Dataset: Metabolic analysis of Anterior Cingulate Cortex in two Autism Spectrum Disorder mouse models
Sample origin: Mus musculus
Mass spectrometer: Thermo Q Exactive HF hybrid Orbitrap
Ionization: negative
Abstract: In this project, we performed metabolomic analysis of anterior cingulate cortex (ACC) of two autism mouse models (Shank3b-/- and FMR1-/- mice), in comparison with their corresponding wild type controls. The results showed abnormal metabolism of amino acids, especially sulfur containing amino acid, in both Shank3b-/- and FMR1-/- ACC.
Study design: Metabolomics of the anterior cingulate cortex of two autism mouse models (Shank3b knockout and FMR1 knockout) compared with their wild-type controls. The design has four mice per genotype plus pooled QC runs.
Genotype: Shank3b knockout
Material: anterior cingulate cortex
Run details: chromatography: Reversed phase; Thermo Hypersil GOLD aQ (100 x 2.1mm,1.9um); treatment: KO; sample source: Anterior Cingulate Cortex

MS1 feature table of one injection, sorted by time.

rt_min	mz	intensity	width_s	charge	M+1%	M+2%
1.36	521.9719	7.6e5	7	-	-	-
1.36	685.9785	4.8e5	8	-	-	-
1.36	572.0271	4.8e5	7	-	-	-
1.36	670.0042	3.5e5	7	-	-	-
1.36	701.9525	3.2e5	7	-	-	-
1.36	523.9702	2.7e5	5	-	-	-
1.36	168.0187	2.7e5	4	-	-	-
1.36	619.9490	2.6e5	7	-	-	-
1.36	605.9741	2.5e5	6	-	-	-
1.36	487.9967	2.4e5	3	-	-	-
1.36	491.9820	2.2e5	7	-	-	-
1.36	503.9710	2.1e5	4	-	-	-
1.36	442.9563	2.0e5	6	-	-	-
1.36	426.9820	1.9e5	5	-	-	-
1.36	294.0381	1.9e5	5	-	-	-
1.36	409.9783	1.9e5	4	-	-	-
1.36	296.0272	1.8e5	4	-	-	-
1.36	342.0355	1.8e5	4	-	-	-
1.36	445.9763	1.7e5	6	-	-	-
1.36	799.9299	1.5e5	4	-	-	-
1.36	584.9808	1.1e5	7	-	-	-
1.37	142.9991	1.3e6	6	-	-	-
1.37	223.0830	9.8e5	5	-	-	-
1.37	163.0618	5.5e5	4	-	-	-
1.37	205.0358	5.3e5	5	-	-	-
1.37	384.9967	5.0e5	4	-	-	-
1.37	455.0863	4.2e5	5	-	-	-
1.37	185.0436	3.8e5	3	-	-	-
1.37	103.0405	3.2e5	4	-	-	-
1.37	400.0072	2.7e5	5	-	-	-
1.37	783.9565	2.1e5	8	-	-	-
1.37	156.9831	1.9e5	7	-	-	-
1.39	233.0309	1.2e6	6	-	-	-
1.39	145.0512	1.1e6	7	-	-	-
1.39	382.1016	1.0e6	4	-	-	-
1.39	130.0515	9.1e5	4	-	-	-
1.39	145.0148	7.9e5	6	-	-	-
1.39	166.0185	7.1e5	4	-	-	-
1.39	196.9864	6.3e5	5	-	-	-
1.39	450.9675	5.3e5	5	-	-	-
1.39	178.0185	5.0e5	3	-	-	-
1.39	173.0937	4.8e5	4	-	-	-
1.39	255.0128	4.7e5	6	-	-	-
1.39	368.9641	4.4e5	5	-	-	-
1.39	270.9871	4.3e5	5	-	-	-
1.39	352.9899	4.3e5	5	-	-	-
1.39	111.0092	4.2e5	7	-	-	-
1.39	181.0127	3.4e5	5	-	-	-
1.39	466.9412	3.4e5	5	-	-	-
1.39	227.0544	3.2e5	7	-	-	-
1.39	548.9431	3.2e5	4	-	-	-
1.39	269.1237	3.0e5	3	-	-	-
1.39	212.0546	2.9e5	6	-	-	-
1.39	112.9885	2.5e5	5	-	-	-
1.39	228.0859	2.4e5	5	-	-	-
1.39	434.9935	2.3e5	6	-	-	-
1.39	337.0162	2.2e5	4	-	-	-
1.39	243.0629	2.1e5	4	-	-	-
1.39	532.9692	2.0e5	4	-	-	-
1.39	390.9456	1.8e5	6	-	-	-
1.39	511.0823	1.7e5	4	-	-	-
1.40	630.9040	9.3e5	7	1	20	39
1.40	598.9560	9.3e5	7	1	22	26
1.40	322.9562	6.2e5	10	-	-	-
1.40	712.9079	5.6e5	7	1	18	42
1.40	696.9339	5.6e5	7	-	-	-
1.40	404.9595	5.4e5	8	-	-	-
1.40	485.0046	4.4e5	7	-	-	-
1.40	394.0297	4.0e5	7	-	-	-
1.40	476.0332	3.9e5	5	-	-	-
1.40	387.0270	3.4e5	10	-	-	-
1.40	378.0559	3.4e5	6	-	-	-
1.40	296.0525	3.2e5	7	-	-	-
1.40	412.8839	2.7e5	10	-	-	-
1.40	388.9855	2.4e5	7	-	-	-
1.40	410.0038	2.3e5	7	-	-	-
1.40	810.8858	2.2e5	6	-	-	-
1.40	794.9112	2.0e5	7	-	-	-
1.40	584.9399	1.9e5	7	-	-	-
1.40	240.9528	1.8e5	9	-	-	-
1.40	460.0591	1.7e5	6	-	-	-
1.40	271.1073	1.6e5	8	-	-	-
1.40	778.9374	1.5e5	6	-	-	-
1.40	730.8803	1.5e5	7	-	-	-
1.40	826.8596	1.5e5	4	-	-	-
1.40	589.9827	1.5e5	6	-	-	-
1.40	648.8776	1.5e5	7	-	-	-
1.40	567.0082	1.4e5	6	-	-	-
1.40	244.0600	1.4e5	7	-	-	-
1.40	144.9737	1.4e5	10	-	-	-
1.40	379.0467	1.3e5	5	-	-	-
1.40	570.9899	1.3e5	8	-	-	-
1.40	126.0313	1.3e5	105	-	-	-
1.40	812.8834	1.2e5	5	-	-	-
1.40	892.8875	1.1e5	5	-	-	-
1.40	744.8549	1.1e5	5	-	-	-
1.40	682.9198	1.0e5	6	-	-	-
1.42	500.9785	1.2e6	7	1	18	15
1.42	497.9583	8.8e5	12	-	-	-
1.42	548.9005	6.8e5	7	1	23	37
